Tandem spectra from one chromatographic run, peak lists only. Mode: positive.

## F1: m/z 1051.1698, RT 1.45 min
1051.1569 999
1039.6747 106
520.3427 73
542.3239 55
1040.6846 54
1037.6589 53
1038.6592 46
1016.6709 37
544.3402 34
1015.6735 31

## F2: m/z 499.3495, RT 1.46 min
499.3491 999
184.0723 193
186.0777 155
185.0753 128
187.0797 39
481.3366 35
482.3694 10
86.0987 7
124.9990 6
127.0031 6

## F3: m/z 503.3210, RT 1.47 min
362.2776 999
485.2858 679
361.2735 116
331.2835 114
288.2396 60
270.2320 47
442.2491 47
486.3483 39
204.1819 30
444.2750 29

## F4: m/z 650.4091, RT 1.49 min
650.4063 999
184.0712 150
568.3354 120
509.2628 37
487.2209 25
632.3915 23
590.3228 20
496.3453 18
518.3120 7
648.3366 6

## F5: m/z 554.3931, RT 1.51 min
496.3409 999
184.0736 209
554.3951 145
478.3316 82
104.1075 23
494.7689 10

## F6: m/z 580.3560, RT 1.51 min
580.3556 999
522.3530 717
184.0722 396
302.1445 69
301.1410 52
550.2914 16
521.3444 14
496.3475 13
104.1085 12
521.2726 12

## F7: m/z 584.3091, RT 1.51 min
584.3130 999
497.3445 268
525.2402 152
496.3416 68
184.0729 34
104.1079 26
421.2317 17
518.3213 13
162.9536 10
185.0728 10

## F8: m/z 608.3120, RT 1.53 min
608.3109 999
521.3408 160
549.2441 139
184.0744 122
496.3417 51
549.3652 33
550.3877 29
104.1075 29
591.3738 26
520.3519 19

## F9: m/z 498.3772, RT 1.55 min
184.0735 999
480.3373 643
185.0763 521
186.0778 414
104.1079 220
105.1107 86
125.0000 68
315.2796 59
496.7646 56
86.0976 49

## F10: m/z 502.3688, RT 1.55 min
361.2748 999
443.2767 793
484.2822 551
485.3473 379
359.2070 121
313.2711 100
330.2870 90
399.2505 86
287.2368 77
104.1076 71

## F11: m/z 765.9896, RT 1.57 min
518.3205 999
765.9888 272
459.2475 231
519.3246 28
104.1073 19
763.5256 12

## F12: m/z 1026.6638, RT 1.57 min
1026.6588 999
1013.6616 515
518.3267 235
1014.6497 72
496.3359 70
544.3311 47
459.2483 31
497.3451 28
991.6973 26
991.6650 26

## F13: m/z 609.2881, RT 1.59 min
609.2855 999
522.3571 350
184.0726 244
549.2638 193
493.2289 181
104.1086 72
478.3378 62
478.3162 49
496.3504 37
434.1591 34

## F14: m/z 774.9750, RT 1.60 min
774.9788 999
534.3063 357
518.3251 327
535.2952 302
536.2906 269
534.2855 203
527.3191 163
476.2258 140
459.2708 137
519.3078 121

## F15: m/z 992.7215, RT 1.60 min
496.3401 999
497.3435 973
600.4412 178
989.5045 166
184.0732 142
478.3297 114
479.3326 109
599.4382 108

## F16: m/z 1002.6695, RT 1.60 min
991.6763 999
1002.6598 933
496.3389 264
992.6772 119
518.3222 103
478.3320 14
459.2480 13
991.6038 12
510.3620 10

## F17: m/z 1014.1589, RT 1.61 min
518.3214 999
1014.1547 829
519.3262 357
459.2481 249
460.2502 54
104.1067 21
510.3583 19
599.4448 13
1010.4316 13

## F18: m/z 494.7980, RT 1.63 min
494.7938 999
184.0732 862
473.2735 496
478.3209 399
477.2304 383
431.1826 277
104.1079 272
313.2855 249
435.1700 220
88.1151 119

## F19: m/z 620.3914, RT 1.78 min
620.3883 999
184.0717 293
560.3033 267
504.2756 174
457.2034 98
104.1072 74
445.2031 62
501.2297 59
321.2109 50
522.3524 23

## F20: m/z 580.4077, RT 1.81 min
522.3562 999
580.4081 151
184.0735 121
504.3466 85
104.1076 26

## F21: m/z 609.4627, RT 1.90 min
522.3546 999
184.0738 182
504.3483 48
510.3553 32
185.0762 27
497.3334 25
492.3437 22
104.1075 19
471.3713 15
520.6931 15

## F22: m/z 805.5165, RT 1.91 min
658.2242 999
544.3389 912
787.5332 213
761.4004 198
532.3351 179
545.3346 166
485.2616 138
184.0735 129
527.2634 127
511.2933 116

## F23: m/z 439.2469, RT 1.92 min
439.2482 999
319.1941 661
379.2133 166
135.0802 84
207.0985 84
263.1264 72
320.1946 60
161.1300 54
133.0620 50
305.1715 47

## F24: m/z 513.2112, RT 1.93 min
457.1504 999
513.2117 453
184.0725 55
495.3507 43
186.0760 41
185.0754 37
104.1066 19
250.9815 14
393.1782 14
187.0804 11

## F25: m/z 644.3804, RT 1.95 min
644.3855 999
585.3120 161
461.3271 128
584.2794 39
459.2700 14
608.3146 13
461.2730 11
313.2754 9
585.3500 8
184.0718 7

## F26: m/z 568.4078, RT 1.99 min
510.3558 999
568.4074 138
184.0732 127
492.3452 80
104.1072 25

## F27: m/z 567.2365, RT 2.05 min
567.2407 999
509.3785 253
59.0624 163
508.2533 137
526.2391 97
532.3173 54
508.3743 48
507.2500 38
464.2111 35
104.1063 32

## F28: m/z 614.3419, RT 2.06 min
532.3374 999
415.2534 759
614.3415 712
473.2666 306
597.4609 269
451.2184 240
133.0851 208
555.1683 168
177.1103 126
554.3233 92

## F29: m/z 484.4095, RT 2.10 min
484.4092 999
285.1802 216
284.1771 201
467.3846 188
283.1756 98
133.0857 60
89.0606 33
177.1090 29
134.0880 26
135.0933 19

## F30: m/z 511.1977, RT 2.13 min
511.1989 999
455.1367 398
184.0733 228
493.3453 125
185.0758 63
104.1064 48
124.9997 15
258.1095 12
328.2922 10
86.0963 9

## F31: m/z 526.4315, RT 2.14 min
509.1847 999
184.0731 768
327.2022 721
185.0758 356
453.1199 305
186.0774 246
509.4081 240
133.0854 190
508.3667 102
223.0516 88

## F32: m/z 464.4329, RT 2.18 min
171.1376 999
464.4320 983
88.1129 543
292.2990 449
310.3115 332
446.3067 258
447.3397 163
447.2265 85
429.3482 49
431.0876 47

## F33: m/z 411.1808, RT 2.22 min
411.1776 999
133.0639 493
351.2288 404
310.1710 228
370.1934 108
277.1074 47
325.2387 47
351.1971 44
213.0922 41
393.3121 37

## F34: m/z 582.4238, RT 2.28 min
524.3708 999
184.0728 269
582.4254 169
506.3603 60
104.1070 10

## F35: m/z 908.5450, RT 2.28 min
554.2622 999
553.2533 671
849.4440 375
546.3500 350
743.4548 187
547.3525 115
725.4529 112
652.1442 103
846.5438 100
707.4470 76

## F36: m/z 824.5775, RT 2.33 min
824.5757 999
546.3525 692
465.2382 157
487.2803 116
568.3334 59
104.1077 10
524.3741 9
806.4712 8
764.4287 8
544.6122 8

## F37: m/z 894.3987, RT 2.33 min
894.4021 999
616.1751 702
638.1620 641
546.3535 186
876.5062 153
876.5629 111
835.4554 97
562.3421 89
656.1755 89
594.1767 65

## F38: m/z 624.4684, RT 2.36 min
524.3723 999
562.3210 328
184.0729 181
506.2904 127
508.2920 81
525.3813 65
564.3145 63
104.1080 57
564.3398 55
566.4397 38

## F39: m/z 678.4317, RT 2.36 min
618.1850 999
184.0729 653
660.4215 119
617.1658 111
660.4483 59
524.3861 52
546.3396 45
616.1771 42
559.1772 28

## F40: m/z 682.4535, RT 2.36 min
622.3379 999
554.3339 333
682.4507 91
562.3204 62
543.3485 38
104.1073 36
524.3716 28
664.2852 21
506.2888 20
554.8472 18

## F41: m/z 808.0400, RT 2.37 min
546.3549 999
808.0325 339
487.2815 190
547.3591 28
104.1066 14

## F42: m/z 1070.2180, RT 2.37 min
1070.2216 999
546.3527 845
547.3574 346
487.2807 165
488.2820 46
1067.2963 17
104.1080 16
538.3759 11

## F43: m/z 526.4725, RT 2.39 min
508.3680 999
184.0733 964
185.0762 547
186.0776 402
104.1073 295
105.1103 122
524.6977 101
343.3116 89
124.9999 72
449.2949 50

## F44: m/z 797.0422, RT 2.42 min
546.3542 999
524.3725 686
797.0392 185
487.2803 139
506.3616 39
184.0736 35
547.3563 24
104.1070 23
525.3743 17
627.4668 10

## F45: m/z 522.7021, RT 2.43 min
184.0732 999
504.3508 388
104.1068 185
506.3641 105
459.2134 53
124.9964 41
86.0976 41
258.1076 40
520.7162 33
459.2325 32

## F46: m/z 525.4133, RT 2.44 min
507.3635 999
184.0725 597
185.0751 370
104.1070 201
342.3089 156
105.1104 115
523.7054 103
124.9998 95
448.2909 75
258.1100 66

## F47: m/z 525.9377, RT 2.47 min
184.0734 999
507.3651 464
185.0762 304
104.1077 209
508.3673 167
124.9998 83
186.0775 69
105.1105 61
342.3095 54
86.0975 48

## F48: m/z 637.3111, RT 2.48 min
637.3152 999
577.2981 159
184.0736 139
550.3901 133
521.2708 119
506.3628 70
524.3733 67
104.1078 55
581.2435 51
185.0771 25

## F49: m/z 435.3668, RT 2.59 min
435.3723 999
239.1495 531
229.0022 442
399.3175 187
89.0601 154
239.1711 145
151.1001 144
418.2227 143
418.3431 143
418.2039 96

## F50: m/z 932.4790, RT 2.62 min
637.3068 999
654.3330 523
932.4863 161
581.2422 93
279.1583 20

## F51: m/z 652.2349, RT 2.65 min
635.2932 999
184.0730 786
185.0751 116
644.3187 54
579.2347 43
524.3586 39
579.2122 32
186.0837 30
643.3195 28
635.3790 28

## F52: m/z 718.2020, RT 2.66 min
616.1779 999
659.2925 136
617.1792 43
184.0714 40
557.1572 32
660.2949 22
614.2068 10

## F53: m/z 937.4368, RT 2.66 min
937.4404 999
659.2893 974
301.1418 404
637.3068 16

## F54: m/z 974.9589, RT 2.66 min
637.3069 999
974.9625 888
659.2899 679
654.3336 257
638.3098 149
581.2427 116
639.3121 61
966.4493 60
660.2924 45
640.3172 38

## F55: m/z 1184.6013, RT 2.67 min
531.2753 999
1184.6045 428
548.3027 179
637.3076 60
397.2013 58
411.1790 30
654.3326 26
119.0853 23
307.1176 17
263.1289 11

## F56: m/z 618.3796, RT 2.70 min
618.3745 999
88.1121 248
559.1634 61
531.2747 56
559.1865 19
558.1690 14
560.3763 12
119.0848 11
500.1429 11
397.2038 10

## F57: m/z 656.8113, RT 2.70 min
639.3116 999
637.3052 879
583.2479 392
656.8093 326
581.2416 294
654.3281 176
640.3143 137
582.2422 100
527.1866 80
525.1783 61

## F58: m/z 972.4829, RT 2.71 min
637.3038 999
654.3315 461
972.4803 339
581.2409 134
638.3071 97
655.3351 31
525.1768 16
582.2434 11
635.2750 10

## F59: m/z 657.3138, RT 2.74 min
640.3167 999
616.1774 283
584.2536 254
637.3056 148
638.3073 112
583.2528 84
639.3152 58
581.2481 58
528.1892 41
582.2516 37

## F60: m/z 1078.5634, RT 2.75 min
531.2758 999
1078.5713 393
548.3019 112
397.2046 63
411.1807 34
119.0854 26
307.1154 21
263.1274 16
133.0640 12

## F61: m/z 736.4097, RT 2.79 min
736.4130 999
618.1784 255
379.2794 155
380.2872 141
617.1782 79
676.2365 54
100.1122 53
616.1828 51
676.4239 40
184.0726 28

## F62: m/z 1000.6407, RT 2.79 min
364.3416 999
347.3142 468
151.0961 216
618.1992 83
654.3663 79
644.3085 71
616.1662 69
894.5281 47
617.1649 44
643.3077 44

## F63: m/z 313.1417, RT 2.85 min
149.0224 999
313.1463 860
91.0554 619
205.0845 369
271.9449 131
296.1961 99
226.9847 87
296.2240 87
183.0672 68
170.0817 66

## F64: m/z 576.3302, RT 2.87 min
531.2738 999
119.0858 223
397.2052 139
263.1295 87
280.1635 63
517.2740 50
559.3255 47
411.1861 45
133.0629 41
281.1656 41

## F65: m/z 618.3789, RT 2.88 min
618.3724 999
88.1128 244
559.1718 173
531.2703 86
560.3653 57
500.1661 33
558.1724 31
560.3896 26
501.2972 25
88.0770 18

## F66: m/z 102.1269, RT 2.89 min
60.0470 999
102.1279 861
60.0826 297
58.0692 18
84.0800 17
57.0736 14
74.0985 11

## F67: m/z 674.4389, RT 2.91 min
674.4362 999
616.1750 663
614.1780 486
184.0726 131
557.1654 29
555.1583 10
555.1799 7

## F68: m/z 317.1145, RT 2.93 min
317.1135 999
256.9673 319
128.9558 66
59.0618 35
172.9817 34
102.1319 32
88.1114 21
98.9773 13
67.0545 5

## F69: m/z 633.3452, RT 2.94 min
616.1749 999
633.3508 496
571.1811 169
498.1503 87
557.1667 63
615.1718 61
103.0865 38
556.1546 30
102.1287 26
531.2679 25

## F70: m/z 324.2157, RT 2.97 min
324.2192 999
279.1588 400
149.0227 371
205.0842 205
238.9071 76
278.2821 47
223.1199 31
289.1700 24
279.0880 23
238.9313 22

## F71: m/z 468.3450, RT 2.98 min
468.3440 999
425.3042 172
450.3363 147
327.3251 40
283.1731 18
407.2947 17
451.3781 15
62.0620 14
75.0459 12
415.3575 10

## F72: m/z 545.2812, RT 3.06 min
435.1700 999
545.2758 527
229.0027 255
183.0427 114
379.1084 86
165.0298 27
184.0722 21

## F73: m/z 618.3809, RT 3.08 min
618.3782 999
88.1128 259
559.1667 255
531.2811 100
88.0781 21
616.2131 19
397.2003 16
573.3170 16
119.0862 13
500.1724 13

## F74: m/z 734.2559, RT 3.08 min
616.1785 999
674.2275 243
734.2527 115
638.1599 37
557.1530 12
632.1705 11

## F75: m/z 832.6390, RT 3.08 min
832.6372 999
554.2555 224
553.2573 87
815.6121 79
814.5577 36
184.0723 31
301.1404 21
302.1455 16
796.5615 10
357.3404 9

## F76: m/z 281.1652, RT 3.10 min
151.0280 999
150.0257 739
149.0228 504
281.1655 245
207.0942 159
206.0907 82
122.0326 50
123.0359 36
121.0279 35
205.0836 33

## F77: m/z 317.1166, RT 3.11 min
317.1157 999
256.9616 173
128.9517 47
258.2567 44
216.9490 27
214.9517 27
88.1118 19
300.2447 16
282.2428 11
59.0670 10

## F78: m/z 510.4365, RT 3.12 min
493.3991 999
433.3256 681
184.0721 673
492.3442 472
493.4315 374
219.1251 218
184.0941 166
89.0609 162
265.1580 160
86.0927 159

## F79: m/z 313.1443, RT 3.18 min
149.0222 999
91.0546 668
313.1489 522
205.0826 356
239.0690 131
121.0264 47
65.0384 45
130.1570 42
255.2199 34
295.2319 27

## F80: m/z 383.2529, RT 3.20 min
323.2260 999
383.2539 665
301.1413 126
341.2400 46
324.2248 45
365.3078 11

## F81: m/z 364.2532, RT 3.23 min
323.2246 999
329.2953 729
347.3071 540
255.2612 110
253.2551 52
254.2538 50
273.2718 47
328.2994 40
327.2870 36
346.2976 31

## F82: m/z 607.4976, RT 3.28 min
301.1413 999
323.2268 739
607.4959 686
329.2421 669
431.3827 94
165.0910 75
431.4005 54
435.2459 34
341.2427 29
547.2538 23

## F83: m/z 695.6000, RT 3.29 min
351.3087 999
695.5974 339
580.5409 285
350.3041 77
635.4979 33
59.0617 19
367.2924 18
368.2792 17
636.1775 15
329.2436 14

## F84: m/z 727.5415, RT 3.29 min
667.5189 999
443.2684 229
727.5454 122
309.2092 110
383.2503 70
668.3961 38
607.5007 37
323.2278 32
544.4005 29
668.5172 23

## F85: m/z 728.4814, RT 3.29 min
728.4818 999
668.5198 971
444.2699 123
669.4043 103
443.2726 94
545.4190 85
667.5165 70
309.2093 68
310.2112 37
384.2489 33

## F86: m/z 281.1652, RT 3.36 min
151.0278 999
150.0264 855
149.0226 655
281.1633 267
207.0915 191
206.0894 86
121.0275 48
205.0873 47
123.0331 38
122.0296 27

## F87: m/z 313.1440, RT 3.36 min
149.0226 999
91.0545 819
205.0861 368
271.9406 112
105.0300 66
65.0395 44
239.0755 42
226.9873 41
253.0992 32
170.0435 27

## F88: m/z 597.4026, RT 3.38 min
597.3979 999
219.1736 984
580.3712 76
203.1427 18
163.1087 14
562.4810 13

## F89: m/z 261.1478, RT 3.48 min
98.9733 999
158.9954 902
139.9991 568
141.0007 204
99.9772 137
54.9878 76
160.0185 65

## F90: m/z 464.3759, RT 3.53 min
464.3779 999
74.0973 383
446.3712 277
404.3630 49
428.3718 45
429.0901 43
177.0919 42
400.3623 37
341.0186 36
418.3763 33

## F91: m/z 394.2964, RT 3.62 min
394.3008 999
151.0279 325
149.0235 224
150.0270 224
152.0305 92
169.0352 84
168.0325 65
377.3413 51
281.1529 50
116.1446 49

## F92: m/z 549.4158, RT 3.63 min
549.4156 999
532.2758 331
540.9029 254
489.2554 153
133.0849 63
177.1111 51
119.0841 47
398.2080 38
89.0590 34
317.0994 30

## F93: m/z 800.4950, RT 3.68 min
392.2870 999
391.2815 616
393.2913 528
782.5309 207
149.0238 197
184.0717 187
59.0636 138
280.1628 94
150.0256 71
167.0337 70

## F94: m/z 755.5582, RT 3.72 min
480.2772 999
755.5609 687
498.2873 525
738.5369 373
462.2686 235
355.2614 57
337.2497 53
126.0212 37
478.7397 21
219.1730 20

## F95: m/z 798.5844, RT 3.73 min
391.2851 999
798.5784 415
149.0234 146
279.1612 66
167.0324 64
408.3140 52
261.1489 35
184.0727 26
113.1310 18
780.5439 16

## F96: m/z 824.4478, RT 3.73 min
824.4545 999
764.4254 355
184.0713 46
588.3457 29
764.4786 29
806.5803 28
546.3469 22
765.4450 17
806.5474 16
391.2845 14

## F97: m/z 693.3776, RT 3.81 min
693.3876 999
415.2744 298
414.2695 293
413.2641 144
301.1425 93
302.1406 89
633.1816 76
303.1435 34
59.0625 24
413.2932 16

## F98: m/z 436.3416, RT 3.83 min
436.3435 999
391.2871 517
149.0224 384
279.1594 130
167.0344 93
419.3246 78
377.1412 72
419.3842 42
88.1137 37
261.1467 31

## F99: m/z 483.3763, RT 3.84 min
483.3784 999
474.8641 456
340.2075 134
133.0850 95
89.0610 71
474.8889 60
221.1337 40
177.1093 39
466.3398 35
199.1255 29

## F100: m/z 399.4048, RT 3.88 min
399.4071 999
59.0626 399
317.1182 90
184.0724 79
338.9607 78
341.3403 72
381.3311 38
129.0511 29
123.0830 29
121.0993 29

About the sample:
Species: Mus musculus
Strain: C57BL/6
Treatment: high-fat diet
Time: 24 weeks of age
Material: plasma
Dataset: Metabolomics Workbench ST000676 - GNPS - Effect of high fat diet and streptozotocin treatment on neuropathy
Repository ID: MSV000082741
